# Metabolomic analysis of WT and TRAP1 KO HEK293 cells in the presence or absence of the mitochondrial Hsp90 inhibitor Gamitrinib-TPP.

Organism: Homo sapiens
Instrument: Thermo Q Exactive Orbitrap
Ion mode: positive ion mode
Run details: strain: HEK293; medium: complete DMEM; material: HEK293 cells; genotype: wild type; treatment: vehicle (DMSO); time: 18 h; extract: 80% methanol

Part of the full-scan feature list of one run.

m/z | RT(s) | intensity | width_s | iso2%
86.096 | 656 | 3.0e6 | 5 | -
177.025 | 656 | 9.4e5 | 10 | -
117.066 | 656 | 5.8e5 | 12 | -
284.080 | 656 | 4.8e5 | 19 | -
131.053 | 661 | 1.1e6 | 11 | -
686.098 | 661 | 8.1e5 | 14 | 7
104.071 | 662 | 8.9e5 | 28 | -
84.044 | 662 | 6.0e5 | 10 | -
664.116 | 663 | 3.8e6 | 12 | 6
120.066 | 663 | 5.5e5 | 26 | -
309.129 | 664 | 9.9e6 | 21 | 2
331.111 | 664 | 7.0e6 | 12 | 2
347.085 | 664 | 9.6e5 | 12 | 6
123.055 | 664 | 5.2e5 | 237 | -
353.093 | 664 | 3.0e5 | 15 | -
76.039 | 665 | 2.2e6 | 7 | -
227.114 | 668 | 7.6e5 | 14 | -
272.080 | 670 | 4.1e5 | 14 | -
150.014 | 673 | 6.6e5 | 11 | -
106.050 | 674 | 3.9e6 | 15 | -
260.074 | 674 | 2.6e6 | 10 | 1
198.085 | 674 | 8.7e5 | 10 | -
365.105 | 674 | 2.8e5 | 14 | -
238.092 | 676 | 1.0e6 | 14 | -
276.048 | 676 | 2.7e5 | 10 | -
352.055 | 677 | 4.1e5 | 9 | -
666.132 | 677 | 2.6e5 | 14 | 8
176.103 | 678 | 3.9e6 | 12 | 1
83.060 | 678 | 2.0e6 | 16 | -
159.076 | 678 | 1.1e6 | 12 | -
330.073 | 679 | 4.1e6 | 24 | 1
346.047 | 679 | 4.9e5 | 30 | 12
348.070 | 679 | 3.3e5 | 15 | -
268.103 | 679 | 3.1e5 | 13 | -
637.157 | 680 | 4.7e5 | 18 | 16
179.049 | 684 | 5.8e5 | 17 | -
308.091 | 686 | 7.5e7 | 15 | 4
184.073 | 688 | 3.3e8 | 22 | -
367.139 | 688 | 4.7e7 | 14 | 2
491.157 | 688 | 5.3e6 | 14 | 5
427.106 | 688 | 2.5e6 | 18 | 2
186.077 | 688 | 2.5e6 | 22 | -
615.175 | 688 | 1.1e6 | 14 | 10
125.000 | 688 | 6.8e5 | 25 | -
102.055 | 688 | 4.5e5 | 5 | -
98.984 | 688 | 3.1e5 | 15 | -
166.026 | 688 | 3.0e5 | 25 | -
84.044 | 689 | 6.7e5 | 6 | -
233.059 | 689 | 3.1e5 | 15 | -
339.108 | 690 | 1.4e6 | 15 | -
185.071 | 690 | 1.1e6 | 19 | -
428.179 | 690 | 6.4e5 | 13 | -
245.113 | 691 | 1.5e6 | 14 | -
131.053 | 691 | 9.1e5 | 5 | -
185.076 | 692 | 1.9e7 | 22 | -
184.082 | 692 | 2.7e6 | 21 | -
513.139 | 692 | 2.2e6 | 21 | -
83.060 | 692 | 2.2e6 | 21 | -
156.042 | 692 | 1.3e6 | 20 | -
395.161 | 692 | 4.7e5 | 26 | -
148.070 | 695 | 3.5e5 | 15 | -
184.065 | 696 | 2.2e6 | 20 | -
125.071 | 696 | 7.0e5 | 386 | -
126.022 | 696 | 2.8e5 | 18 | -
262.050 | 697 | 1.2e7 | 28 | 3
84.044 | 697 | 2.6e6 | 8 | -
399.144 | 697 | 2.2e6 | 21 | 5
289.078 | 697 | 3.4e5 | 14 | -
130.045 | 697 | 3.0e5 | 14 | -
158.154 | 698 | 1.2e6 | 483 | -
263.049 | 698 | 3.7e5 | 27 | -
95.060 | 698 | 2.7e5 | 49 | -
148.060 | 699 | 2.8e8 | 14 | 1
149.064 | 699 | 1.7e7 | 15 | 1
102.055 | 699 | 3.4e6 | 14 | -
340.028 | 699 | 5.6e5 | 24 | -
471.141 | 699 | 4.2e5 | 14 | -
284.032 | 699 | 4.1e5 | 19 | -
295.113 | 699 | 3.0e5 | 12 | -
331.126 | 699 | 2.7e5 | 12 | -
130.050 | 700 | 4.0e7 | 15 | 1
206.055 | 700 | 6.8e6 | 26 | -
171.076 | 700 | 3.4e6 | 14 | -
212.095 | 700 | 2.2e6 | 20 | 4
184.084 | 700 | 1.3e6 | 22 | -
353.108 | 700 | 9.8e5 | 14 | -
435.128 | 700 | 9.5e5 | 12 | -
131.034 | 700 | 5.4e5 | 12 | -
493.122 | 700 | 5.3e5 | 14 | -
184.089 | 700 | 3.3e5 | 21 | -
172.060 | 700 | 2.7e5 | 14 | -
288.074 | 702 | 3.8e6 | 14 | -
83.060 | 702 | 2.2e6 | 7 | -
222.029 | 702 | 1.2e6 | 18 | -
81.045 | 702 | 9.1e5 | 34 | -
148.068 | 702 | 8.3e5 | 14 | -
389.121 | 702 | 5.8e5 | 22 | -
310.056 | 702 | 5.4e5 | 14 | -
375.090 | 702 | 3.6e5 | 13 | -
170.042 | 702 | 3.6e5 | 14 | -
515.105 | 703 | 2.8e5 | 12 | -
184.066 | 704 | 9.5e5 | 7 | -
192.024 | 705 | 6.2e5 | 14 | -
231.097 | 708 | 5.0e5 | 16 | -
162.076 | 709 | 2.0e6 | 14 | -
83.060 | 712 | 1.7e6 | 32 | -
178.009 | 712 | 6.3e5 | 12 | -
134.045 | 714 | 7.3e6 | 13 | -
285.119 | 714 | 4.8e5 | 15 | -
88.039 | 715 | 2.9e5 | 13 | -
255.059 | 717 | 4.4e5 | 11 | -
309.165 | 717 | 2.7e5 | 16 | -
156.077 | 719 | 3.1e6 | 36 | -
212.053 | 720 | 2.6e6 | 11 | 1
470.144 | 720 | 8.1e5 | 14 | 4
310.113 | 721 | 7.7e5 | 14 | 3
234.077 | 721 | 7.4e5 | 17 | 5
285.069 | 721 | 2.7e5 | 12 | -
105.042 | 722 | 8.7e5 | 29 | -
81.045 | 722 | 7.3e5 | 70 | -
203.053 | 723 | 9.0e5 | 13 | -
244.079 | 723 | 5.9e5 | 14 | -
271.103 | 723 | 3.4e5 | 15 | -
220.019 | 735 | 6.1e5 | 8 | -
198.037 | 736 | 8.8e5 | 10 | -
276.119 | 736 | 4.8e5 | 13 | -
245.057 | 737 | 1.3e6 | 9 | 4
242.077 | 737 | 3.7e5 | 13 | -
261.030 | 737 | 2.7e5 | 8 | -
492.125 | 740 | 2.6e5 | 11 | -
445.060 | 742 | 9.0e5 | 17 | -
134.027 | 742 | 3.4e5 | 15 | -
223.074 | 744 | 1.3e7 | 15 | 5
434.110 | 745 | 1.0e6 | 12 | 4
184.073 | 746 | 2.2e7 | 16 | -
132.077 | 746 | 5.5e6 | 12 | -
130.050 | 746 | 2.7e6 | 5 | -
124.087 | 746 | 6.9e5 | 6 | -
395.109 | 746 | 6.5e5 | 11 | -
656.096 | 746 | 4.8e5 | 15 | -
114.066 | 746 | 4.5e5 | 22 | -
845.150 | 746 | 4.2e5 | 11 | -
195.017 | 746 | 3.7e5 | 12 | -
148.080 | 746 | 3.0e5 | 5 | -
212.043 | 747 | 7.8e7 | 13 | 1
262.050 | 747 | 2.6e6 | 15 | 3
234.025 | 747 | 1.9e6 | 21 | -
213.040 | 747 | 8.4e5 | 13 | -
423.078 | 748 | 6.5e6 | 11 | 2
337.171 | 748 | 2.7e6 | 15 | 2
470.144 | 748 | 2.0e6 | 12 | 4
634.114 | 748 | 1.4e6 | 11 | 4
216.014 | 748 | 6.8e5 | 20 | -
290.020 | 748 | 5.6e5 | 11 | -
262.103 | 750 | 3.2e5 | 17 | -
309.165 | 752 | 9.7e5 | 11 | -
263.123 | 752 | 6.9e5 | 12 | -
295.150 | 752 | 2.8e5 | 17 | -
428.036 | 753 | 1.7e6 | 17 | 3
205.082 | 753 | 4.1e5 | 11 | -
819.124 | 753 | 3.0e5 | 11 | 11
608.088 | 755 | 2.2e6 | 14 | 5
625.115 | 755 | 7.6e5 | 12 | 5
385.127 | 756 | 5.1e5 | 14 | 5
130.050 | 757 | 1.9e6 | 8 | -
630.070 | 757 | 3.7e5 | 11 | 5
204.087 | 762 | 4.6e6 | 9 | 1
186.076 | 762 | 1.3e6 | 9 | -
138.055 | 762 | 6.5e5 | 9 | -
144.066 | 762 | 2.6e5 | 10 | -
191.066 | 766 | 4.4e5 | 14 | -
192.032 | 767 | 5.2e6 | 15 | 4
416.860 | 768 | 7.6e5 | 23 | 2
146.027 | 768 | 7.4e5 | 15 | 4
433.887 | 770 | 4.6e5 | 23 | -
336.894 | 771 | 3.7e5 | 32 | 3
438.842 | 772 | 7.6e5 | 30 | -
310.113 | 796 | 4.7e6 | 16 | 2
292.102 | 798 | 3.0e5 | 16 | -
186.016 | 800 | 4.2e5 | 17 | -
83.060 | 806 | 1.0e6 | 23 | -
81.045 | 806 | 6.3e5 | 45 | -
83.060 | 812 | 1.4e6 | 20 | -
584.088 | 812 | 8.5e5 | 14 | 5
405.009 | 812 | 4.8e5 | 21 | -
508.003 | 816 | 1.1e7 | 16 | 3
570.998 | 816 | 1.7e6 | 15 | 16
181.028 | 816 | 7.9e5 | 21 | -
525.029 | 816 | 7.1e5 | 16 | 4
222.055 | 816 | 5.4e5 | 19 | -
529.970 | 816 | 4.6e5 | 13 | 26
627.948 | 816 | 3.0e5 | 19 | 19
206.077 | 816 | 2.7e5 | 25 | 16
529.986 | 817 | 9.0e5 | 20 | -
136.062 | 824 | 1.6e6 | 35 | -
247.094 | 824 | 9.1e5 | 24 | -
422.036 | 825 | 5.4e5 | 27 | -
277.103 | 825 | 4.8e5 | 13 | -
81.045 | 835 | 5.8e5 | 276 | -
248.076 | 837 | 3.4e5 | 22 | -
274.014 | 842 | 3.4e5 | 18 | 5
203.150 | 843 | 7.0e5 | 25 | -
404.025 | 845 | 3.1e5 | 17 | -
83.060 | 846 | 9.4e5 | 72 | -
635.141 | 846 | 5.0e5 | 14 | 9
613.159 | 847 | 2.9e6 | 13 | 10
142.948 | 862 | 5.5e5 | 54 | -
277.103 | 862 | 3.6e5 | 13 | -
305.098 | 863 | 1.3e6 | 13 | 2
327.080 | 864 | 1.1e6 | 14 | -
263.087 | 871 | 1.3e6 | 14 | 1
245.077 | 871 | 2.7e5 | 14 | -
189.160 | 872 | 3.5e5 | 18 | -
249.072 | 877 | 5.2e5 | 14 | -
142.939 | 880 | 3.1e5 | 18 | -
502.002 | 889 | 2.4e6 | 17 | 3
484.976 | 889 | 1.1e6 | 17 | 3
547.972 | 889 | 2.9e5 | 17 | 16
506.959 | 891 | 6.1e5 | 20 | -
483.992 | 905 | 1.2e6 | 18 | 3
83.060 | 910 | 7.8e5 | 237 | -
133.097 | 915 | 1.4e6 | 33 | -
116.071 | 922 | 3.4e5 | 46 | -
142.948 | 939 | 5.6e5 | 249 | -
523.998 | 952 | 8.3e5 | 20 | 3
169.095 | 984 | 3.9e5 | 29 | -
147.113 | 985 | 1.3e7 | 25 | 1
130.086 | 985 | 3.5e6 | 25 | -
191.077 | 989 | 3.8e5 | 29 | -
123.055 | 1013 | 4.0e5 | 199 | -
197.101 | 1019 | 3.7e5 | 26 | -
175.119 | 1020 | 2.7e7 | 33 | -
176.116 | 1020 | 4.0e5 | 34 | -
130.098 | 1020 | 3.0e5 | 30 | -
164.930 | 1031 | 2.6e5 | 245 | -
123.055 | 1032 | 4.0e5 | 53 | -
322.077 | 1048 | 2.3e6 | 16 | 2
344.059 | 1049 | 1.8e6 | 16 | 2
366.041 | 1049 | 2.8e5 | 17 | -
123.055 | 1102 | 3.9e5 | 57 | -
227.061 | 1132 | 2.7e5 | 153 | -
124.087 | 1180 | 4.1e5 | 4 | -
124.087 | 1212 | 2.9e6 | 28 | -
114.073 | 1213 | 7.2e5 | 19 | -
84.081 | 1213 | 6.5e5 | 19 | -
101.096 | 1213 | 4.3e5 | 18 | -
81.045 | 1213 | 2.9e5 | 19 | -
145.097 | 1213 | 2.9e5 | 30 | -
223.064 | 1213 | 2.6e5 | 29 | 11
98.071 | 1222 | 1.2e6 | 19 | -
102.055 | 1222 | 8.5e5 | 19 | -
83.060 | 1222 | 4.1e5 | 21 | -
85.076 | 1223 | 5.2e5 | 21 | -
179.093 | 1223 | 2.8e5 | 19 | -
124.087 | 1233 | 1.7e6 | 5 | -
85.076 | 1260 | 1.5e6 | 5 | -
128.118 | 1261 | 6.7e6 | 4 | -
114.091 | 1261 | 2.8e6 | 17 | -
98.071 | 1262 | 1.4e7 | 5 | -
223.064 | 1262 | 1.8e6 | 10 | -
103.087 | 1262 | 1.7e6 | 14 | -
297.082 | 1262 | 1.4e6 | 13 | -
161.082 | 1262 | 1.0e6 | 14 | -
156.077 | 1262 | 1.0e6 | 16 | -
89.071 | 1262 | 9.3e5 | 14 | -
166.109 | 1262 | 5.5e5 | 14 | -
194.129 | 1262 | 5.2e5 | 13 | -
144.077 | 1262 | 5.0e5 | 14 | -
372.319 | 1262 | 4.5e5 | 25 | -
73.047 | 1262 | 4.3e5 | 13 | -
130.134 | 1262 | 4.2e5 | 14 | -
170.092 | 1262 | 3.8e5 | 16 | -
75.055 | 1262 | 3.8e5 | 16 | -
164.118 | 1262 | 3.7e5 | 14 | -
154.134 | 1262 | 3.4e5 | 14 | -
137.095 | 1262 | 3.3e5 | 13 | -
96.056 | 1262 | 3.1e5 | 14 | -
132.077 | 1262 | 3.0e5 | 16 | -
183.124 | 1262 | 3.0e5 | 14 | -
133.061 | 1262 | 3.0e5 | 16 | -
298.081 | 1262 | 2.9e5 | 10 | -
220.181 | 1262 | 2.8e5 | 13 | -
124.087 | 1264 | 1.5e8 | 14 | -
123.079 | 1264 | 1.1e7 | 13 | 17
114.073 | 1264 | 6.1e6 | 13 | 9
84.081 | 1264 | 4.7e6 | 11 | 10
81.045 | 1264 | 2.9e6 | 13 | -
101.096 | 1264 | 2.7e6 | 11 | -
140.082 | 1264 | 2.5e6 | 14 | -
137.082 | 1264 | 2.0e6 | 14 | 8
82.053 | 1264 | 1.8e6 | 12 | -
129.127 | 1264 | 1.5e6 | 13 | -
128.082 | 1264 | 1.3e6 | 14 | -
102.055 | 1264 | 1.1e6 | 16 | -
71.086 | 1264 | 9.5e5 | 12 | -
90.073 | 1264 | 9.3e5 | 11 | -
126.066 | 1264 | 9.3e5 | 16 | -
84.056 | 1264 | 9.2e5 | 16 | -
142.098 | 1264 | 8.9e5 | 14 | -
139.098 | 1264 | 8.2e5 | 14 | -
138.066 | 1264 | 7.9e5 | 16 | -
135.079 | 1264 | 7.2e5 | 7 | -
117.066 | 1264 | 6.8e5 | 16 | -
125.071 | 1264 | 5.9e5 | 17 | -
127.087 | 1264 | 5.8e5 | 14 | -
140.118 | 1264 | 5.8e5 | 14 | -
154.097 | 1264 | 5.5e5 | 14 | -
152.082 | 1264 | 5.4e5 | 7 | -
115.112 | 1264 | 5.2e5 | 11 | -
102.091 | 1264 | 5.1e5 | 16 | -
202.109 | 1264 | 5.0e5 | 14 | -
129.066 | 1264 | 5.0e5 | 16 | -
150.103 | 1264 | 5.0e5 | 14 | -
115.087 | 1264 | 4.8e5 | 14 | -
112.112 | 1264 | 4.8e5 | 13 | -
111.079 | 1264 | 4.5e5 | 13 | -
196.119 | 1264 | 4.2e5 | 16 | -
142.061 | 1264 | 3.8e5 | 16 | -
131.081 | 1264 | 3.8e5 | 16 | -
141.066 | 1264 | 3.7e5 | 16 | -
176.106 | 1264 | 3.5e5 | 14 | -
165.077 | 1264 | 3.4e5 | 16 | -
181.108 | 1264 | 3.2e5 | 16 | -
143.082 | 1264 | 3.1e5 | 16 | -
141.077 | 1264 | 3.0e5 | 16 | -
156.113 | 1264 | 3.0e5 | 14 | -
115.073 | 1264 | 3.0e5 | 13 | -
129.102 | 1264 | 3.0e5 | 14 | -
103.050 | 1264 | 2.9e5 | 16 | -
179.129 | 1264 | 2.8e5 | 14 | -
182.092 | 1264 | 2.8e5 | 16 | -
111.117 | 1264 | 2.7e5 | 13 | -
196.156 | 1264 | 2.6e5 | 14 | -
87.092 | 1265 | 4.9e6 | 14 | -
99.079 | 1265 | 4.2e6 | 14 | -
100.063 | 1265 | 3.9e6 | 14 | 9
83.060 | 1265 | 3.0e6 | 14 | 4
101.071 | 1265 | 2.5e6 | 14 | 6
149.082 | 1265 | 1.7e6 | 14 | -
85.040 | 1265 | 1.7e6 | 14 | -
113.071 | 1265 | 1.7e6 | 16 | -
97.076 | 1265 | 1.1e6 | 14 | 56
167.093 | 1265 | 8.2e5 | 14 | 10
139.074 | 1265 | 6.8e5 | 13 | -
153.077 | 1265 | 6.2e5 | 14 | -
72.068 | 1265 | 5.7e5 | 14 | -
113.107 | 1265 | 5.4e5 | 14 | -
144.113 | 1265 | 5.2e5 | 14 | -
127.112 | 1265 | 4.6e5 | 16 | -
95.060 | 1265 | 3.7e5 | 16 | -
73.076 | 1265 | 3.7e5 | 16 | -
173.140 | 1265 | 3.6e5 | 14 | -
166.098 | 1265 | 3.4e5 | 16 | -
94.053 | 1265 | 2.7e5 | 13 | -
168.077 | 1265 | 2.7e5 | 16 | -
391.284 | 1265 | 2.7e5 | 29 | -
85.076 | 1266 | 1.0e7 | 13 | 12
128.118 | 1266 | 8.4e6 | 11 | 2
126.102 | 1266 | 7.0e6 | 14 | -
112.087 | 1266 | 3.6e6 | 14 | -
130.097 | 1266 | 3.4e6 | 14 | -
153.113 | 1266 | 3.1e6 | 11 | -
99.055 | 1266 | 2.2e6 | 14 | 5
179.093 | 1266 | 2.0e6 | 14 | -
111.092 | 1266 | 2.0e6 | 14 | -
371.315 | 1266 | 1.8e6 | 28 | -
163.098 | 1266 | 1.7e6 | 14 | -
178.109 | 1266 | 1.4e6 | 14 | 5
165.114 | 1266 | 1.2e6 | 14 | -
136.087 | 1266 | 1.1e6 | 14 | -
110.071 | 1266 | 1.1e6 | 14 | -
138.103 | 1266 | 1.0e6 | 14 | -
87.055 | 1266 | 1.0e6 | 16 | -
167.129 | 1266 | 9.8e5 | 14 | -
155.093 | 1266 | 8.9e5 | 16 | -
155.129 | 1266 | 8.7e5 | 14 | -
122.071 | 1266 | 7.5e5 | 14 | 13
97.064 | 1266 | 7.3e5 | 14 | -
119.082 | 1266 | 6.2e5 | 16 | -
194.140 | 1266 | 5.4e5 | 14 | -
114.103 | 1266 | 5.3e5 | 14 | -
152.118 | 1266 | 4.3e5 | 14 | -
171.124 | 1266 | 4.0e5 | 14 | -
190.109 | 1266 | 3.6e5 | 14 | -
88.076 | 1266 | 3.3e5 | 16 | -
109.076 | 1266 | 3.1e5 | 14 | -
115.050 | 1266 | 3.0e5 | 16 | -
177.114 | 1266 | 2.8e5 | 14 | -
116.107 | 1266 | 2.6e5 | 14 | -
134.071 | 1266 | 2.6e5 | 16 | -
192.124 | 1267 | 4.5e5 | 16 | -
143.107 | 1267 | 3.0e5 | 17 | -
113.096 | 1267 | 2.9e5 | 14 | -
124.091 | 1268 | 6.9e5 | 14 | -
74.096 | 1269 | 7.8e5 | 13 | -
169.108 | 1269 | 5.7e5 | 16 | -
158.092 | 1269 | 3.5e5 | 16 | -
171.160 | 1269 | 2.7e5 | 14 | -
114.091 | 1271 | 3.0e6 | 13 | -
151.098 | 1271 | 2.4e6 | 14 | -
